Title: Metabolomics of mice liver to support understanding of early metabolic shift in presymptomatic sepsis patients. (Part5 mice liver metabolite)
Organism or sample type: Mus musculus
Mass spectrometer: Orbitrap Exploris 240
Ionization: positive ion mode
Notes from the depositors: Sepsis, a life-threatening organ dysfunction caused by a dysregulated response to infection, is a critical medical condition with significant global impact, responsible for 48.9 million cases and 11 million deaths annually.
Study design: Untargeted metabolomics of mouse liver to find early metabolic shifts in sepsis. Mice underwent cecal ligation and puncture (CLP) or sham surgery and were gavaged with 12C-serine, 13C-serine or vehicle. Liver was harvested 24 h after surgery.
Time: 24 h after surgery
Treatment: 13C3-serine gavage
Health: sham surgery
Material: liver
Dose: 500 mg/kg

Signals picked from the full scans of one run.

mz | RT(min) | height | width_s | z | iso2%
313.274 | 12.43 | 4.5e5 | 8 | 1 | -
394.353 | 12.43 | 2.0e5 | 9 | - | -
427.303 | 12.44 | 2.0e5 | 9 | - | -
377.326 | 12.44 | 1.2e5 | 7 | - | -
333.300 | 12.45 | 2.6e5 | 11 | - | -
350.327 | 12.45 | 1.7e5 | 9 | - | -
554.428 | 12.47 | 2.4e5 | 8 | 1 | -
439.379 | 12.47 | 2.3e5 | 24 | - | -
348.274 | 12.49 | 2.4e5 | 6 | - | -
200.128 | 12.50 | 9.4e4 | 110 | - | -
521.829 | 12.51 | 1.1e5 | 8 | - | -
609.380 | 12.52 | 9.6e4 | 40 | - | -
491.309 | 12.52 | 9.2e4 | 24 | - | -
135.117 | 12.61 | 9.6e4 | 44 | - | -
716.552 | 12.62 | 1.3e5 | 9 | - | -
761.586 | 12.63 | 9.3e4 | 11 | - | -
672.526 | 12.67 | 2.0e5 | 11 | 1 | -
483.816 | 12.68 | 9.4e5 | 5 | - | -
507.793 | 12.68 | 7.1e5 | 5 | - | -
521.773 | 12.68 | 7.0e5 | 3 | - | -
470.812 | 12.71 | 1.1e6 | 4 | - | -
294.920 | 12.71 | 9.3e5 | 5 | - | -
469.799 | 12.71 | 3.3e5 | 4 | - | -
502.839 | 12.71 | 1.5e5 | 5 | - | -
453.467 | 12.71 | 9.5e4 | 37 | - | -
181.987 | 12.71 | 9.3e4 | 35 | - | -
628.499 | 12.72 | 3.1e5 | 11 | 1 | -
584.473 | 12.77 | 3.7e5 | 13 | 1 | -
285.221 | 12.78 | 1.2e5 | 7 | - | -
540.447 | 12.81 | 4.5e5 | 12 | 1 | -
760.463 | 12.81 | 8.7e4 | 15 | - | -
109.065 | 12.81 | 8.6e4 | 62 | - | -
206.089 | 12.82 | 9.0e4 | 51 | - | -
521.512 | 12.85 | 8.8e4 | 39 | - | -
496.421 | 12.87 | 4.2e5 | 13 | 1 | -
87.078 | 12.87 | 2.4e5 | 28 | - | -
294.920 | 12.88 | 9.0e5 | 3 | - | -
507.793 | 12.88 | 8.4e5 | 3 | - | -
521.773 | 12.88 | 7.9e5 | 3 | - | -
481.818 | 12.88 | 3.3e5 | 3 | - | -
517.778 | 12.88 | 1.2e5 | 93 | - | -
282.279 | 12.92 | 1.1e6 | 6 | 1 | -
452.395 | 12.93 | 3.8e5 | 12 | 1 | -
304.261 | 12.93 | 2.6e5 | 7 | - | -
408.368 | 12.93 | 1.5e5 | 14 | - | -
806.569 | 12.95 | 1.7e5 | 66 | - | -
672.525 | 12.95 | 1.2e5 | 7 | - | -
520.509 | 12.99 | 1.6e5 | 60 | - | -
362.326 | 13.00 | 4.1e5 | 7 | 1 | -
628.500 | 13.00 | 1.5e5 | 7 | - | -
513.322 | 13.00 | 9.9e4 | 61 | - | -
807.573 | 13.01 | 9.6e4 | 45 | - | -
683.543 | 13.02 | 4.8e5 | 5 | 1 | -
239.237 | 13.02 | 3.7e5 | 7 | - | -
374.307 | 13.02 | 3.2e5 | 7 | 1 | -
379.262 | 13.02 | 1.7e5 | 7 | - | -
539.522 | 13.02 | 1.6e5 | 66 | - | -
388.323 | 13.02 | 1.4e5 | 5 | - | -
393.278 | 13.02 | 1.3e5 | 5 | - | -
357.281 | 13.03 | 1.4e5 | 6 | - | -
270.279 | 13.05 | 1.3e5 | 8 | - | -
584.473 | 13.07 | 2.1e5 | 9 | - | -
541.451 | 13.11 | 9.7e4 | 4 | - | -
538.519 | 13.12 | 3.2e5 | 74 | - | -
560.501 | 13.13 | 2.4e5 | 72 | - | -
479.371 | 13.15 | 1.0e5 | 50 | - | -
672.525 | 13.16 | 1.4e5 | 10 | - | -
496.421 | 13.17 | 2.6e5 | 7 | 1 | -
628.499 | 13.21 | 1.9e5 | 9 | - | -
452.395 | 13.23 | 2.2e5 | 7 | - | -
163.075 | 13.23 | 8.7e4 | 54 | - | -
561.505 | 13.24 | 1.2e5 | 65 | - | -
584.473 | 13.29 | 2.5e5 | 10 | 1 | -
540.447 | 13.32 | 2.6e5 | 11 | - | -
541.450 | 13.37 | 9.2e4 | 9 | - | -
346.274 | 13.38 | 2.2e5 | 6 | - | -
496.421 | 13.39 | 2.9e5 | 10 | 1 | -
612.468 | 13.39 | 1.1e5 | 13 | - | -
452.395 | 13.42 | 2.5e5 | 11 | 1 | -
408.368 | 13.46 | 1.2e5 | 14 | - | -
568.442 | 13.50 | 1.2e5 | 8 | - | -
471.796 | 13.51 | 7.4e5 | 3 | - | -
470.812 | 13.51 | 6.8e5 | 3 | - | -
483.816 | 13.51 | 5.4e5 | 3 | - | -
294.920 | 13.51 | 4.5e5 | 3 | - | -
181.987 | 13.51 | 1.5e5 | 7 | - | -
502.839 | 13.51 | 1.1e5 | 10 | - | -
303.289 | 13.53 | 1.4e5 | 11 | - | -
427.391 | 13.54 | 1.7e5 | 7 | - | -
524.415 | 13.61 | 1.4e5 | 13 | - | -
702.214 | 13.62 | 1.0e5 | 13 | - | -
480.390 | 13.72 | 1.1e5 | 8 | - | -
672.526 | 13.73 | 1.3e5 | 8 | - | -
366.373 | 13.75 | 2.5e5 | 26 | - | -
379.282 | 13.76 | 9.4e4 | 7 | - | -
628.499 | 13.77 | 1.7e5 | 7 | 1 | -
127.075 | 13.77 | 9.9e4 | 32 | - | -
281.246 | 13.80 | 1.4e5 | 9 | - | -
340.394 | 13.80 | 1.2e5 | 26 | - | -
471.796 | 13.81 | 2.1e5 | 3 | - | -
213.160 | 13.83 | 9.9e4 | 157 | - | -
584.473 | 13.84 | 2.1e5 | 8 | 1 | -
540.447 | 13.92 | 2.8e5 | 8 | 1 | -
308.295 | 13.93 | 1.0e5 | 8 | - | -
513.322 | 13.96 | 9.2e4 | 32 | - | -
496.421 | 13.97 | 2.6e5 | 9 | 1 | -
452.395 | 14.04 | 2.9e5 | 7 | 1 | -
303.289 | 14.08 | 2.8e5 | 7 | - | -
512.416 | 14.08 | 9.0e4 | 24 | - | -
503.822 | 14.09 | 1.2e6 | 3 | - | -
471.796 | 14.09 | 6.9e5 | 3 | - | -
470.812 | 14.09 | 4.8e5 | 3 | - | -
294.920 | 14.09 | 4.2e5 | 3 | - | -
507.793 | 14.09 | 3.9e5 | 3 | - | -
521.773 | 14.09 | 3.8e5 | 4 | - | -
408.368 | 14.09 | 2.2e5 | 7 | - | -
391.342 | 14.09 | 1.0e5 | 6 | - | -
125.032 | 14.10 | 9.1e4 | 56 | - | -
347.316 | 14.11 | 1.5e5 | 7 | - | -
518.369 | 14.11 | 1.2e5 | 9 | - | -
517.778 | 14.11 | 8.9e4 | 61 | - | -
632.277 | 14.13 | 2.5e5 | 43 | - | -
364.342 | 14.13 | 1.8e5 | 7 | - | -
650.307 | 14.13 | 1.1e5 | 53 | - | -
670.233 | 14.14 | 2.4e5 | 49 | - | -
471.796 | 14.16 | 8.3e5 | 4 | - | -
507.793 | 14.16 | 5.9e5 | 3 | - | -
521.772 | 14.16 | 5.3e5 | 3 | - | -
470.812 | 14.16 | 5.2e5 | 3 | - | -
294.920 | 14.16 | 4.0e5 | 3 | - | -
297.279 | 14.16 | 1.7e5 | 12 | - | -
521.829 | 14.16 | 9.0e4 | 29 | - | -
513.322 | 14.17 | 8.8e4 | 8 | - | -
654.259 | 14.18 | 5.6e5 | 46 | 1 | -
337.272 | 14.18 | 9.1e4 | 101 | - | -
649.303 | 14.19 | 3.2e5 | 46 | - | -
507.793 | 14.22 | 1.0e6 | 3 | - | -
521.772 | 14.22 | 8.4e5 | 3 | - | -
481.818 | 14.22 | 2.6e5 | 3 | - | -
548.452 | 14.22 | 2.2e5 | 28 | - | -
181.987 | 14.22 | 1.4e5 | 20 | - | -
394.352 | 14.22 | 1.1e5 | 27 | - | -
554.410 | 14.26 | 1.1e5 | 31 | - | -
557.348 | 14.27 | 9.9e4 | 84 | - | -
570.458 | 14.34 | 9.3e4 | 41 | - | -
475.173 | 14.37 | 9.2e4 | 11 | - | -
471.796 | 14.41 | 7.0e5 | 3 | - | -
470.812 | 14.41 | 5.1e5 | 5 | - | -
294.920 | 14.41 | 4.9e5 | 3 | - | -
483.816 | 14.41 | 4.7e5 | 5 | - | -
507.793 | 14.41 | 4.6e5 | 4 | - | -
521.773 | 14.41 | 4.1e5 | 3 | - | -
341.269 | 14.41 | 9.0e4 | 7 | - | -
229.143 | 14.43 | 9.7e4 | 22 | - | -
479.371 | 14.45 | 1.0e5 | 61 | - | -
553.116 | 14.46 | 8.8e4 | 9 | - | -
356.279 | 14.50 | 2.0e5 | 7 | - | -
369.384 | 14.50 | 8.8e4 | 36 | - | -
272.258 | 14.53 | 8.8e4 | 53 | - | -
87.077 | 14.64 | 2.2e5 | 5 | - | -
334.308 | 14.65 | 1.3e5 | 13 | - | -
319.284 | 14.66 | 8.8e4 | 16 | - | -
289.274 | 14.76 | 9.0e4 | 18 | - | -
412.378 | 14.83 | 2.7e5 | 7 | 1 | -
